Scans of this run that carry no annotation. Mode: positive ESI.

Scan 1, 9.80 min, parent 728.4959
strong (>30%): 728.4943 337.1066
medium (5-30%): 447.2918 389.2570 338.1072 157.1064 117.0908
weak (<5%): 679.4590 563.3740 505.3332 244.1679 186.1256 175.1368

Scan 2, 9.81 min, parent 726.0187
strong (>30%): 337.1027
medium (5-30%): 723.6000 505.3372 445.2735 389.2510 338.1091 175.1337 117.0919 115.0753

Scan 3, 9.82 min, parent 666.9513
strong (>30%): 339.2304 311.2939
medium (5-30%): 647.4078 646.4318 591.3793 508.4242 507.4125 337.1088 312.2978 203.1303 157.1186 87.0438

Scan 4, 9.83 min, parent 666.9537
strong (>30%): 311.2957
medium (5-30%): 646.9251 646.4413 508.4263 507.4153 475.2895 415.2251 340.2302 339.2298 312.2985 87.0431
weak (<5%): 417.2299 359.2046 313.3014 203.1250

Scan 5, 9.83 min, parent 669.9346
strong (>30%): 669.9334 311.2939
medium (5-30%): 667.6470 667.3978 666.6409 646.4298 583.4109 508.4193 507.4136 415.2281 359.2055 341.2359 340.2307 339.2262 337.1044 312.2953 87.0438
weak (<5%): 668.4141 646.9385 417.2522 341.2018

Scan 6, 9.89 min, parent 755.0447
strong (>30%): 737.5090 447.2929 389.2489 337.1097 313.2000 233.1779 215.1466 175.1335 157.1190 117.0921
medium (5-30%): 679.4501 563.3754 505.3377 390.2575 291.2136 186.1247 101.0975

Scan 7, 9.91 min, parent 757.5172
strong (>30%): 757.5187
medium (5-30%): 447.2947 389.2514
weak (<5%): 755.4649 755.4093 737.5035 680.4819 679.4605 622.4235 621.4197 563.3793 505.3361 429.2732 390.2552 387.2354 331.2087 313.2004 244.1682 233.1765 215.1446 186.1230 175.1333 157.1005 117.0921

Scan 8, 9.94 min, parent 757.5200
strong (>30%): 757.5200
medium (5-30%): 505.3354 447.2895 117.0894
weak (<5%): 755.4552 738.5011 737.5040 679.4555 622.4135 621.4157 619.4022 564.3817 563.3796 448.2917 390.2593 389.2509 337.1085 331.2068 313.1959 233.1767 215.1449 186.1248 175.1317 157.1238 157.1021 115.0714 99.0796 59.0506

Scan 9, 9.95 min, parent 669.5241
strong (>30%): 669.5217 666.6448 339.2295 311.2940
medium (5-30%): 667.6548 667.4039 583.4105 509.4188 508.4157 507.4189 415.2240 312.2961 311.2227 87.0448

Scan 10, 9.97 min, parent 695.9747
strong (>30%): 311.2953 87.0449
medium (5-30%): 675.4595 533.3257 417.2478 341.1979 337.1078 312.2978 203.1295

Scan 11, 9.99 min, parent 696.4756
strong (>30%): 311.2946
medium (5-30%): 676.4532 675.9561 675.4557 591.3694 475.2943 417.2696 384.3183 337.0997 312.2996 200.1209 157.1197 117.0898 87.0432

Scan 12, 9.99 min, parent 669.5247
strong (>30%): 669.5223 311.2946
medium (5-30%): 667.6450 667.4056 666.6437 508.4127 507.4179 415.2292 340.2339 339.2250 313.3036 312.2986
weak (<5%): 509.4136 284.8096

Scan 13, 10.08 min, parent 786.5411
strong (>30%): 786.5397
medium (5-30%): 621.4240 563.3750 447.2948 389.2511 365.1400 186.1209 184.0746 157.0999 117.0911
weak (<5%): 737.4915 679.4551 366.1383 337.1097 331.2093 177.1171 175.1290 157.1233 87.0448

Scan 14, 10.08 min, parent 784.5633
strong (>30%): 679.4628 621.4194 563.3771 505.3343 447.2928 365.1363 186.1239 175.1331 157.1214 117.0892
medium (5-30%): 737.5072 506.3383 448.2992 389.2602 366.1468 337.1082 273.1864 233.1724 215.1401 157.1026 108.0882

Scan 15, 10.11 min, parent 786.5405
strong (>30%): 786.5406
medium (5-30%): 447.2928 389.2546 186.1244 117.0907
weak (<5%): 737.5047 680.4657 679.4611 622.4197 621.4136 603.4065 563.3794 506.3391 505.3417 448.2972 390.2498 365.1352 337.1059 331.2090 291.2169 244.1638 233.1742 215.1432 206.1371 184.0754 175.1333 157.1048 99.0802

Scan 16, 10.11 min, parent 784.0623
strong (>30%): 737.5054 679.4696 621.4222 563.3777 505.3365 447.2903 389.2505 365.1324 233.1755 186.1252 175.1333 157.1026 117.0910
medium (5-30%): 738.5045 680.4562 564.3793 448.2927 390.2502 337.1022 331.2189 313.1852 291.2167 255.1523 215.1401 176.1363 115.0765 99.0803 87.0443

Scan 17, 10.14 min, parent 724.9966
strong (>30%): 708.4592 707.4562 705.4389 704.9687 704.4705 649.4028 591.3737 533.3275 475.2866 417.2358 359.2080 341.1878 337.1004 261.1683 229.1433 203.1203 200.1239 175.1348 157.1201 99.0774 87.0437

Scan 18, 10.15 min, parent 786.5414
strong (>30%): 786.5406
medium (5-30%): 563.3755 505.3360 447.2932 389.2549 186.1257
weak (<5%): 738.5082 737.5095 680.4581 679.4604 621.4178 564.3820 506.3385 503.3279 448.2934 390.2637 371.2417 337.1037 313.1929 255.1502 244.1682 233.1745 215.1452 175.1353 157.1010 117.0909 115.0739 99.0823

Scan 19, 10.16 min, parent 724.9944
strong (>30%): 708.4467 707.4592 704.9683 704.4673 649.4161 591.3749 533.3278 475.2820 417.2482 337.1065 319.2161 258.1645 203.1283 200.1222 175.1354 117.0892 87.0440
medium (5-30%): 534.3354

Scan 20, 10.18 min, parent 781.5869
strong (>30%): 737.5004 679.4636 621.4170 563.3728 505.3370 447.2950 390.2558 389.2499 313.1985 233.1735 186.1241 175.1330 157.1028 117.0906 115.0763
medium (5-30%): 779.0539 680.4670 619.4130 505.2875 487.3281 429.2838 387.2395 371.2372 365.1411 331.2085 244.1684 137.1053 99.0832

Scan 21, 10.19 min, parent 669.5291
strong (>30%): 669.5236 339.2277 312.2993 311.2952
medium (5-30%): 667.6459 667.4039 666.6436 654.5100 653.4883 508.4099 507.4158 340.2342 313.3034
weak (<5%): 651.5204 583.4173 213.0106

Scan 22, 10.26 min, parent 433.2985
strong (>30%): 433.3000 267.0897 247.0116 229.0017 214.9854 213.0065 198.9908 197.0114 194.9959 179.0003
medium (5-30%): 283.0871 281.1033 268.0921 249.0123 248.0128 232.9958 231.0113 230.0023 217.0000 215.9868 214.0066 210.9897 199.9907 198.0116 196.9765 182.9956 180.9804 164.9848

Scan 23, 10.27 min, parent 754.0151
strong (>30%): 733.4932 707.4543 649.4116 533.3281 417.2413 337.1063 87.0425
medium (5-30%): 754.0122 751.5248 592.3777 591.3715 475.2934 359.2099 258.1651 200.1181

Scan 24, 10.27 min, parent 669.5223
strong (>30%): 669.5260 311.2958
medium (5-30%): 667.6450 667.3984 666.6420 508.4254 507.4157 340.2322 339.2284 312.2994
weak (<5%): 651.5033 473.2925 341.2239

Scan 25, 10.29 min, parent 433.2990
strong (>30%): 247.0124 232.9962 229.0012 214.9858 213.0067 198.9910 197.0115 194.9956
medium (5-30%): 433.3003 283.0855 281.1053 268.0889 267.0910 248.0140 231.0157 230.0019 217.0008 215.9855 214.0061 210.9911 198.0118 196.9757 195.9962 182.9956 180.9809 180.0009 179.0005 164.9861

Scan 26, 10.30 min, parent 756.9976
strong (>30%): 756.9943
medium (5-30%): 755.4626 733.9857 591.3783 533.3333 417.2448 337.1059 87.0424
weak (<5%): 734.4963 733.4998 707.4592 649.4180 589.3625 475.2872 418.2592 359.2068 341.1964 338.1069 203.1301 200.1222

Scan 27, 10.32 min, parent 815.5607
strong (>30%): 815.5613 337.1045
medium (5-30%): 679.4639 621.4211 563.3795 505.3356 447.2950 389.2520 338.1066 186.1229
weak (<5%): 796.5522 795.5353 738.5023 737.5016 680.4645 661.4567 622.4327 506.3374 448.2942 371.2416 331.2052 313.1986 244.1650 233.1757 215.1418 175.1344 157.1049 117.0912

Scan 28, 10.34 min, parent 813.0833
strong (>30%): 795.5415 737.5010 679.4597 621.4198 564.3784 563.3830 505.3326 447.2950 390.2568 389.2517 337.1046 233.1763 186.1218 175.1330 157.1219 117.0911 99.0793
medium (5-30%): 796.5480 738.5050 680.4636 338.1112 331.2027 313.1969 244.1647 215.1468 159.1356 157.1025 115.0749

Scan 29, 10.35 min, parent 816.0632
strong (>30%): 816.0649
medium (5-30%): 814.5551 679.4616 621.4183 563.3787 505.3372 447.2945 389.2520 337.1057 186.1241 157.1038 117.0903
weak (<5%): 796.5588 795.5431 738.5098 737.4999 680.4621 622.4142 564.3741 561.3700 506.3433 338.1044 331.2135 244.1627 233.1732 215.1425 175.1335 99.0787

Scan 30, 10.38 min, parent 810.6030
strong (>30%): 795.5497 737.5079 679.4577 622.4201 621.4191 563.3795 505.3329 447.2939 389.2492 337.1049 313.1951 291.2207 273.1892 233.1716 215.1445 186.1249 175.1319 157.1215 157.1028 117.0901
medium (5-30%): 738.5042 680.4509 445.2805 387.2390 371.2398 235.1556 115.0772 87.0445

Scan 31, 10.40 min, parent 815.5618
strong (>30%): 815.5595
medium (5-30%): 737.5025 679.4626 621.4191 505.3311 447.2953 389.2540 117.0903
weak (<5%): 795.5531 738.5087 680.4619 622.4276 564.3778 563.3804 390.2550 337.1054 331.2089 302.2116 291.2202 244.1577 233.1740 215.1451 186.1259 177.1189 175.1327 157.1055 115.0736 99.0815

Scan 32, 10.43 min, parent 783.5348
strong (>30%): 781.1913 762.4926 649.4249 591.3696 533.3328 475.2873 417.2496 337.1065 203.1251 200.1220 175.1350 117.0905 87.0445
medium (5-30%): 765.4956 763.0479 707.4474 418.2498 359.2044 341.1900 338.1122 319.2151 115.0752

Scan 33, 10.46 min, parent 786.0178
strong (>30%): 786.0138
medium (5-30%): 707.4524 649.4136 591.3787 533.3300 475.2878 417.2442 87.0439
weak (<5%): 783.0432 765.5088 763.5142 763.0178 762.5116 708.4583 650.4088 592.3709 476.2929 399.2321 365.1329 359.2031 337.1050 204.1284 203.1271 200.1202 157.1215 99.0794

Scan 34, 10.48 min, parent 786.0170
strong (>30%): 786.0172
medium (5-30%): 649.4141 591.3707 533.3366 475.2892 417.2465 87.0441
weak (<5%): 783.5440 783.1781 765.4915 763.0154 762.5129 708.4628 707.4537 592.3751 534.3328 515.3151 399.2317 359.2025 341.1945 338.1085 337.1040 258.1644 229.1386 203.1264 200.1225 157.1236 145.0873

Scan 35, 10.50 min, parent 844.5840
strong (>30%): 844.5822
medium (5-30%): 795.5399 679.4619 621.4266 563.3707 505.3329 447.2939 186.1234 175.1308 117.0914
weak (<5%): 842.0811 738.5029 737.4966 680.4688 564.3749 503.3176 448.2946 389.2487 371.2413 365.1383 337.1045 302.2066 273.1807 244.1671 233.1748 215.1437 157.1217 157.1028

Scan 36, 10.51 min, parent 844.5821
strong (>30%): 844.5827
medium (5-30%): 737.4971 679.4620 621.4200 505.3345 447.2930 389.2513 233.1745 186.1228 117.0892
weak (<5%): 795.5444 738.5123 680.4768 622.4207 564.3790 563.3808 506.3387 448.2990 387.2372 371.2408 337.1028 331.2154 215.1458 175.1323 157.1208 157.1024 99.0804 87.0443

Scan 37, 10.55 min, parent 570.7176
strong (>30%): 570.7205
medium (5-30%): 563.3661 505.3325 503.3241 337.1035

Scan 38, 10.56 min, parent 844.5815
strong (>30%): 844.5831
medium (5-30%): 737.5091 679.4631 621.4238 563.3748 505.3385 447.2928 389.2517 175.1342 117.0901
weak (<5%): 796.5650 795.5491 738.5031 680.4662 622.4225 564.3803 506.3388 448.2957 445.2828 331.2084 313.2002 273.1855 244.1663 233.1736 215.1499 186.1242 157.1059 99.0818

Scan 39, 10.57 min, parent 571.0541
strong (>30%): 571.0538
medium (5-30%): 564.3869 505.3403 447.2933 291.2315

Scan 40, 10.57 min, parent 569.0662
strong (>30%): 563.3766 553.3548 447.2938 389.2537 282.2846

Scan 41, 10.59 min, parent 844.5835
strong (>30%): 844.5839
medium (5-30%): 737.4978 621.4185 563.3806 505.3360 447.2914
weak (<5%): 795.5456 738.5117 679.4592 677.4548 622.4272 564.3857 561.3563 506.3446 448.2921 429.2830 389.2521 371.2388 337.1030 331.2104 313.1960 244.1684 233.1768 186.1219 175.1321 157.1046 117.0915 115.0737

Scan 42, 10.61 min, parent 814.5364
strong (>30%): 814.5352
medium (5-30%): 812.5591 812.0555 708.4617 707.4564 649.4150 591.3705 533.3311 475.2896 417.2429 337.1029 200.1207 157.1222 87.0436
weak (<5%): 792.0354 791.5278 766.5004 765.4955 650.4249 534.3340 476.2899 418.2422 319.2129 258.1592 229.1425 203.1293 99.0804 81.0336

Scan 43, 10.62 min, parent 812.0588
strong (>30%): 791.5293 765.4926 707.4542 650.4184 649.4149 592.3781 591.3733 533.3284 475.2904 417.2457 337.1100 261.1696 203.1272 200.1180 175.1324 157.1238 117.0913 115.0743 87.0421
medium (5-30%): 812.0620 792.0441 708.4694 534.3329 476.2899 418.2529 365.1342 233.1778 99.0817

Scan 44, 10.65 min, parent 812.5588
strong (>30%): 812.5587 765.4929 707.4529 649.4217 592.3769 591.3789 533.3262 475.2911 417.2460 337.1076 319.2143 233.1760 229.1434 203.1273 200.1222 175.1352 157.1220 117.0906 87.0440
medium (5-30%): 792.0323 766.4916 708.4543 650.4183 601.4868 476.2952 341.1970 261.1689 115.0731

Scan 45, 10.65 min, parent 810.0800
strong (>30%): 765.4962 707.4626 592.3779 591.3724 533.3328 475.2856 417.2495 229.1409 200.1194 175.1328 157.1216 117.0907 99.0782 87.0441
medium (5-30%): 791.5317 766.4984 650.4245 649.4063 534.3375 476.2937 457.2784 359.2054 341.1888 337.1075 261.1707 233.1742 203.1253 115.0754

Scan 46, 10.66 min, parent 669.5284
strong (>30%): 669.5209 666.6418 311.2945
medium (5-30%): 667.6477 667.4064 509.4263 508.4155 507.4147 340.2348 339.2306 313.3029 312.2990
weak (<5%): 601.4841 337.1020

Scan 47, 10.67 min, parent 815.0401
strong (>30%): 815.0369
medium (5-30%): 707.4556 591.3765 533.3331 475.2853 417.2475 87.0442
weak (<5%): 812.5645 812.0596 793.0502 792.0295 765.4925 708.4620 650.4252 649.4062 592.3790 589.3448 476.2888 365.1326 359.2058 341.1879 338.1054 337.1071 261.1679 203.1250 200.1228 177.1200 157.1225

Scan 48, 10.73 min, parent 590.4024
strong (>30%): 590.4006
medium (5-30%): 588.5473 587.5529 505.3265 496.3275 447.2902 389.2458 310.3113 117.0916
weak (<5%): 467.3194

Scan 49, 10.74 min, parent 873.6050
strong (>30%): 873.6020
medium (5-30%): 737.5022 679.4602 621.4145 563.3779 505.3376 447.2955 186.1236 117.0914
weak (<5%): 871.6354 854.5936 853.5908 796.5507 795.5444 738.5113 680.4764 622.4234 448.2997 389.2482 273.1870 264.1843 244.1635 233.1737 215.1447 175.1298 157.1239 157.1028 99.0806

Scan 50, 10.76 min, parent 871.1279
strong (>30%): 795.5505 737.5065 680.4708 679.4619 621.4148 563.3788 505.3364 447.2950 389.2510 233.1720 215.1453 186.1236 175.1345 157.1236 157.1041 137.1049 117.0908
medium (5-30%): 854.5887 853.5928 796.5495 738.5101 622.4285 506.3424 313.1970 244.1671 206.1406 115.0747 99.0793

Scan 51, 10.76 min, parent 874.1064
strong (>30%): 874.1059
medium (5-30%): 872.5912 737.5007 679.4596 621.4199 563.3793 505.3371 447.2982 389.2521 186.1223 157.1043 117.0911
weak (<5%): 853.5865 796.5470 795.5435 680.4690 622.4274 564.3796 561.3680 448.2936 390.2567 331.2061 313.1984 244.1655 233.1724 215.1483 175.1314 99.0821

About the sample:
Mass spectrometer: maXis
Sample: method: solvent blank; run type: blank
Data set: GFOP - Food - Plate2 fruit vegetable
